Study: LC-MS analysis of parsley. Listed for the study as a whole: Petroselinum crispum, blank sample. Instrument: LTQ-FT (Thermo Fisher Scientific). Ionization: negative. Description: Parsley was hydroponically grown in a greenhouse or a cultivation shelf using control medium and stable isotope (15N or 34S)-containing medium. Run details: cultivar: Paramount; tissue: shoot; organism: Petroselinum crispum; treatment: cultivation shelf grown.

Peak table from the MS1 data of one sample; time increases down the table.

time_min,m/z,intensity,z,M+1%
21.42,253.093,9.2e5,-,-
21.48,473.151,1.4e5,-,-
21.91,253.093,2.6e5,-,-
22.17,487.167,1.3e5,-,-
22.49,253.093,1.9e5,-,-
22.73,457.156,3.1e5,1,15
23.02,415.145,2.1e5,1,13
23.17,297.119,1.4e5,1,9
23.66,415.145,8.0e5,1,12
23.66,517.177,1.7e5,1,18
23.70,487.166,3.2e5,1,16
24.68,253.093,1.6e5,-,-
24.76,536.112,2.3e5,1,17
24.79,473.187,1.9e5,1,16
24.82,727.229,2.2e5,1,30
24.82,501.183,1.3e5,1,20
24.88,385.135,8.0e6,1,10
24.88,339.129,1.4e6,1,10
24.88,725.271,4.6e5,1,25
24.88,473.151,2.0e5,1,20
24.92,455.140,6.8e5,1,17
24.95,661.183,3.3e5,1,24
25.10,635.240,1.3e5,1,24
25.18,253.093,1.6e5,-,-
25.26,295.103,2.1e5,-,-
25.38,397.135,4.3e5,1,13
25.57,253.093,1.5e5,-,-
26.05,267.108,1.9e5,-,-
26.12,536.112,3.1e5,1,15
26.20,397.135,5.2e5,1,14
26.23,409.171,1.3e5,1,15
26.27,253.093,1.3e5,1,10
26.66,267.108,1.1e6,1,0
27.25,455.140,5.4e5,1,16
27.29,749.235,1.5e5,1,28
27.33,587.183,1.3e5,1,23
27.33,253.093,1.2e5,-,-
27.45,429.161,1.5e5,1,18
27.70,423.060,2.0e5,1,16
27.74,753.304,1.2e5,1,36
27.77,647.240,1.1e6,1,23
27.77,809.292,7.1e5,1,28
27.81,455.141,1.8e5,1,18
28.06,471.172,6.5e5,1,15
28.09,399.150,9.4e6,1,11
28.09,353.145,1.5e6,1,11
28.09,753.303,2.5e5,1,32
28.09,487.167,1.7e5,1,21
28.13,416.141,1.8e5,1,15
28.50,423.060,1.6e5,1,13
28.54,677.252,1.4e5,1,22
28.58,593.173,3.1e5,1,24
28.58,609.204,1.6e5,1,21
28.58,253.093,1.4e5,-,-
28.62,249.098,4.7e5,1,8
28.62,727.231,1.7e5,1,25
28.62,657.262,1.3e5,1,26
28.66,587.182,1.4e7,1,24
28.66,293.088,5.0e5,-,-
28.66,653.230,3.7e5,1,26
28.66,295.104,1.3e5,1,12
28.74,249.098,3.9e5,1,10
28.78,655.246,1.3e5,1,24
29.04,609.204,2.4e5,1,18
29.04,593.173,2.4e5,1,24
29.04,645.225,1.9e5,1,20
29.08,587.182,6.2e6,1,24
29.08,653.230,4.2e5,1,23
29.08,293.088,3.4e5,-,-
29.08,249.098,2.7e5,1,8
29.08,727.231,2.0e5,1,28
29.12,647.240,1.2e6,1,23
29.16,399.151,2.8e5,1,13
29.20,657.260,6.7e5,1,23
29.31,513.182,1.6e5,1,19
29.51,409.171,1.5e6,1,13
29.51,773.344,2.2e5,1,31
29.55,673.292,3.3e5,1,25
29.55,582.277,1.3e5,1,29
29.74,477.125,5.6e5,1,15
29.74,431.119,3.1e5,1,15
29.77,741.245,1.4e5,1,28
29.81,541.214,1.4e5,1,21
29.84,309.119,1.4e5,-,-
30.07,477.125,4.7e5,1,17
30.11,431.119,3.5e5,1,16
30.15,375.166,1.6e5,1,12
30.28,433.099,2.6e5,1,16
30.36,475.145,5.0e5,1,18
30.62,411.150,3.8e6,1,13
30.62,823.307,3.0e6,1,29
30.62,843.277,1.9e5,1,37
30.66,887.303,2.5e5,1,39
30.66,823.344,1.5e5,1,34
30.76,433.099,1.8e5,1,15
30.79,341.145,3.7e5,1,13
30.91,823.307,2.6e6,1,29
30.98,839.339,2.4e5,1,31
31.01,473.187,2.7e5,1,15
31.12,527.141,1.3e5,1,20
31.20,483.135,1.8e5,1,17
31.23,447.114,1.2e5,1,15
31.90,391.160,1.4e6,1,15
32.29,501.125,2.2e5,1,19
32.37,423.151,3.5e5,1,14
32.68,731.262,3.5e5,1,28
32.71,675.272,5.6e5,1,27
32.71,263.114,4.0e5,1,8
32.71,784.150,1.9e5,1,26
32.75,615.214,7.0e6,1,26
32.75,307.103,4.2e5,-,-
32.90,655.282,2.0e5,1,25
32.97,645.261,3.4e5,1,25
33.01,739.266,1.8e6,1,30
33.01,263.114,3.3e5,-,-
33.01,645.225,1.8e5,1,23
33.24,477.161,7.9e5,1,18
33.24,431.156,5.7e5,1,17
33.32,345.119,1.7e5,1,13
33.63,449.166,5.0e5,1,18
33.63,899.340,1.4e5,1,36
33.70,527.234,4.4e5,1,21
33.77,895.308,1.6e5,1,39
33.84,445.135,2.1e6,1,15
33.84,903.277,2.3e5,1,39
33.84,503.141,2.0e5,1,19
33.88,891.276,9.0e5,1,37
33.88,1057.306,2.2e5,1,50
33.95,611.161,1.1e6,1,25
34.03,653.230,4.5e5,1,28
34.03,887.304,1.3e5,1,38
34.14,881.329,1.6e5,1,36
34.17,813.301,4.7e6,1,33
34.21,803.355,2.0e5,1,35
34.27,413.166,8.1e6,1,13
34.27,367.161,1.4e6,1,13
34.27,781.334,3.6e5,1,32
34.27,817.334,3.5e5,1,37
34.31,430.157,1.8e5,1,16
34.35,393.177,1.5e5,1,18
34.39,675.271,3.7e5,1,26
34.49,667.245,3.8e5,1,26
34.49,299.077,2.5e5,-,-
34.60,599.161,7.6e5,1,23
34.60,299.077,5.8e5,1,10
34.64,607.188,1.3e5,1,26
34.81,417.103,1.7e6,1,15
34.81,647.276,4.6e5,1,24
34.81,741.245,3.0e5,1,30
34.81,835.215,2.0e5,1,37
34.81,717.188,1.9e5,1,32
34.85,623.219,9.2e5,1,23
34.85,323.135,7.3e5,1,11
34.92,433.208,4.3e5,1,20
34.92,687.287,1.7e5,1,33
35.13,517.120,1.6e5,1,21
35.27,433.135,2.0e5,1,18
35.37,595.167,2.0e5,1,26
35.48,293.124,1.5e5,1,11
35.52,673.292,2.7e5,1,25
35.52,455.177,1.9e5,1,19
35.56,425.166,1.3e6,1,14
35.56,379.161,2.3e5,1,15
35.60,863.376,1.7e5,1,36
35.77,529.250,1.9e5,1,23
35.84,457.135,3.8e5,1,19
35.88,783.236,2.1e5,1,36
35.92,651.192,2.8e6,1,26
35.92,371.098,6.8e5,1,13
35.92,325.093,6.6e5,-,-
35.92,977.294,2.2e5,1,47
35.99,809.308,1.5e6,-,-
35.99,785.288,2.1e5,1,40
35.99,505.193,1.9e5,1,20
36.03,941.351,2.0e5,1,42
36.03,751.267,1.7e5,1,33
36.10,705.261,2.2e5,1,28
36.10,647.219,1.9e5,1,28
36.17,810.312,5.0e5,1,24
36.17,935.247,2.6e5,1,42
36.17,619.224,1.3e5,1,28
36.20,609.146,4.4e5,1,24
36.20,713.230,3.1e5,1,30
36.20,1093.364,1.7e5,1,49
36.24,483.208,2.2e6,1,18
36.24,497.151,4.8e5,1,16
36.24,967.424,4.7e5,1,36
36.24,871.345,3.3e5,1,38
36.24,981.368,1.8e5,1,34
36.31,433.208,1.9e5,1,20
36.31,433.135,1.7e5,-,-
36.47,497.187,3.7e5,1,18
36.50,485.178,2.7e5,1,21
36.50,531.183,1.7e5,1,24
36.60,685.161,1.2e6,1,27
36.60,639.156,4.6e5,1,25
36.60,373.150,3.5e5,1,14
36.73,431.156,1.4e5,1,20
36.80,577.178,1.2e5,-,-
36.87,593.150,3.0e6,1,24
36.98,785.193,2.4e5,1,33
36.98,353.088,1.3e5,1,17
37.01,507.208,1.1e6,1,20
37.01,471.151,2.1e5,1,19
37.11,755.240,2.0e5,1,36
37.19,837.340,1.7e5,1,36
37.22,763.248,1.8e5,1,34
37.26,447.150,7.2e6,1,16
37.26,401.145,1.3e6,1,15
37.26,849.303,5.9e5,1,41
37.26,817.313,1.7e5,1,39
37.26,464.141,1.5e5,1,18
37.26,747.235,1.3e5,1,36
37.30,877.298,1.9e5,1,39
37.34,565.250,3.4e5,1,24
37.37,727.245,7.4e5,1,27
37.37,737.287,1.4e5,1,33
37.47,475.146,1.5e5,1,21
37.59,459.151,1.3e5,1,23
37.63,563.234,7.7e5,1,21
37.63,509.224,6.3e5,1,19
37.70,695.145,2.8e6,1,27
37.70,485.224,8.3e5,1,18
37.70,1135.375,2.0e5,1,51
37.73,765.319,2.2e5,1,34
37.73,1021.248,1.9e5,1,46
37.73,651.157,1.4e5,1,32
37.79,439.182,3.0e5,1,18
37.79,437.166,1.6e5,1,21
37.79,719.276,1.2e5,1,34
37.82,325.093,3.4e5,1,14
37.82,651.193,1.7e5,1,33
37.93,375.166,1.6e5,1,14
38.08,681.167,2.0e5,1,31
38.12,725.156,6.4e6,1,29
38.12,725.657,1.5e5,1,11
38.16,583.203,7.8e5,1,25
38.16,511.240,1.7e5,1,18
38.16,1451.325,1.3e5,1,63
38.22,1165.385,2.6e5,1,50
38.25,769.198,2.3e5,1,38
38.25,439.218,2.0e5,1,21
38.29,485.224,1.7e6,1,19
38.32,661.274,2.5e5,1,25
38.36,767.334,1.8e5,1,34
38.39,509.224,2.3e5,1,21
38.45,327.108,1.9e5,1,16
38.48,433.208,3.4e5,1,19
38.57,377.182,5.8e5,1,15
38.60,799.209,5.1e5,1,35
38.67,457.192,5.6e5,1,15
38.70,499.203,1.3e5,1,23
38.84,431.192,2.6e6,1,18
38.84,883.418,3.1e5,1,43
38.84,879.408,1.5e5,1,33
38.84,893.403,1.4e5,1,46
38.88,427.182,9.1e5,1,14
38.88,1081.342,3.7e5,1,47
38.88,531.135,3.1e5,1,22
38.88,381.177,1.8e5,1,19
38.92,507.208,8.8e5,1,21
38.92,1077.332,1.8e5,1,51
38.95,651.156,1.7e5,1,34
38.95,707.313,1.3e5,1,40
38.98,695.146,7.0e5,1,25
39.04,629.245,2.9e5,1,28
39.22,498.162,1.3e5,1,23
39.25,725.156,2.6e5,1,28
39.46,433.208,4.3e5,1,19
39.56,505.193,1.9e5,1,22
39.59,427.182,7.3e5,1,15
39.63,509.224,1.1e6,1,22
39.63,569.209,1.9e5,1,22
39.63,725.157,1.8e5,1,31
39.63,381.177,1.7e5,1,15
39.66,629.245,1.3e5,1,30
39.73,553.193,1.2e5,1,27
39.83,497.224,6.3e5,-,-
39.87,543.136,3.0e5,1,21
39.91,365.182,2.6e5,1,13
40.01,549.182,4.7e5,1,21
40.07,509.224,6.5e5,1,21
40.07,583.203,2.5e5,1,26
40.07,461.166,1.3e5,1,22
40.10,433.208,3.0e5,1,20
40.14,361.150,5.0e5,1,14
40.21,709.329,1.3e5,1,34
40.25,683.277,3.3e5,1,28
40.28,781.146,1.3e6,1,30
40.32,735.272,4.8e5,1,27
40.36,627.251,4.1e5,1,25
40.40,753.282,7.9e5,1,32
40.40,477.162,2.8e5,1,20
40.43,277.129,4.3e5,1,10
40.43,321.119,2.4e5,-,-
40.43,323.135,1.6e5,-,-
40.47,643.245,4.8e6,1,27
40.47,811.194,2.0e5,1,32
40.51,733.219,8.4e5,1,29
40.51,785.346,2.0e5,1,34
40.54,411.093,2.6e5,1,18
40.58,667.282,3.6e5,-,-
40.58,759.330,3.4e5,1,35
40.61,783.330,2.4e5,1,30
40.61,497.224,1.7e5,1,20
40.61,483.209,1.7e5,1,19
40.65,811.157,6.7e5,1,32
40.68,737.287,3.3e5,1,32
40.78,547.240,2.0e5,1,26
40.78,827.261,1.7e5,1,38
40.82,461.166,9.5e5,1,18
40.82,415.161,1.9e5,1,22
40.92,501.219,1.7e5,1,18
40.96,499.239,7.1e5,1,17
40.99,507.208,1.2e6,1,19
40.99,893.424,1.6e5,1,44
41.02,901.392,2.2e5,1,42
41.02,879.371,1.3e5,1,42
41.06,439.182,1.0e6,1,15
41.06,511.146,2.1e5,1,20
41.06,785.345,1.8e5,1,39
41.12,391.161,4.0e5,1,15
41.28,517.156,1.3e5,-,-
41.32,569.224,2.3e5,1,26
41.36,597.240,2.2e5,1,26
41.46,485.224,2.2e5,1,21
41.46,511.240,2.1e5,1,21
41.50,509.224,4.0e5,1,21
41.57,789.320,2.7e5,1,33
41.60,791.336,1.3e5,1,44
41.64,523.204,4.1e5,1,27
41.64,659.220,1.7e5,1,28
41.64,469.136,1.5e5,1,18
41.64,819.294,1.4e5,1,40
41.68,505.193,1.3e5,1,34
41.71,749.230,1.3e6,1,32
41.71,849.304,9.0e5,1,35
41.75,785.289,7.9e5,1,33
41.79,651.192,2.5e7,1,32
41.79,779.335,1.1e6,1,34
41.79,499.240,1.5e5,1,22
41.83,325.093,6.0e6,-,-
41.87,743.277,2.2e6,1,35
41.87,923.284,1.0e6,1,41
41.87,787.304,3.7e5,1,37
41.87,915.280,2.7e5,1,45
41.90,597.183,8.8e5,1,26
41.90,797.289,5.6e5,1,35
41.90,741.262,3.0e5,1,38
41.90,799.305,2.8e5,1,41
41.90,721.293,2.2e5,1,36
41.90,751.305,1.3e5,1,38
41.98,737.194,7.9e5,1,30
41.98,780.273,3.3e5,1,35
42.01,663.193,2.2e5,1,31
42.05,411.093,3.3e5,1,18
42.05,697.235,1.8e5,1,31
42.05,500.178,1.3e5,1,17
42.15,371.135,1.7e5,1,17
42.21,509.224,1.6e5,1,21
42.24,609.146,6.4e5,1,25
42.27,549.255,5.6e5,1,26
42.45,511.239,4.7e5,1,22
42.48,507.208,9.1e5,1,20
42.52,547.240,3.8e5,1,27
42.69,587.198,2.2e5,1,25
42.69,591.193,1.4e5,1,29
42.73,579.136,1.4e5,1,26
42.79,589.176,2.3e6,1,22
42.79,1179.365,3.2e5,1,49
42.79,1278.413,1.5e5,1,77
42.87,1109.374,1.7e5,1,67
42.90,549.256,2.8e5,1,24
42.94,565.192,2.2e6,1,24
42.94,1085.389,1.4e5,1,61
42.98,469.135,4.5e5,1,20
43.06,688.224,5.2e5,1,29
43.06,567.208,1.8e5,1,29
43.09,734.229,1.4e6,1,32
43.13,643.224,1.7e5,1,27
43.16,732.214,2.0e5,1,32
43.16,839.336,1.5e5,1,46
43.42,771.272,1.6e5,1,33
43.42,749.287,1.5e5,-,-
43.42,511.240,1.3e5,-,-
43.49,711.214,6.6e5,1,31
43.49,357.119,1.5e5,1,16
43.53,547.240,5.2e5,1,23
43.53,857.345,2.5e5,1,37
43.53,347.117,1.6e5,1,13
43.53,311.114,1.6e5,1,17
43.53,703.228,1.4e5,1,30
43.61,591.193,1.6e5,1,22
43.75,732.214,5.6e5,1,35
43.83,764.240,1.7e5,1,34
43.83,375.166,1.5e5,1,16
44.08,569.245,1.6e5,1,24
44.12,675.176,2.1e6,1,26
44.12,453.198,1.5e5,1,24
44.12,419.192,1.3e5,1,19
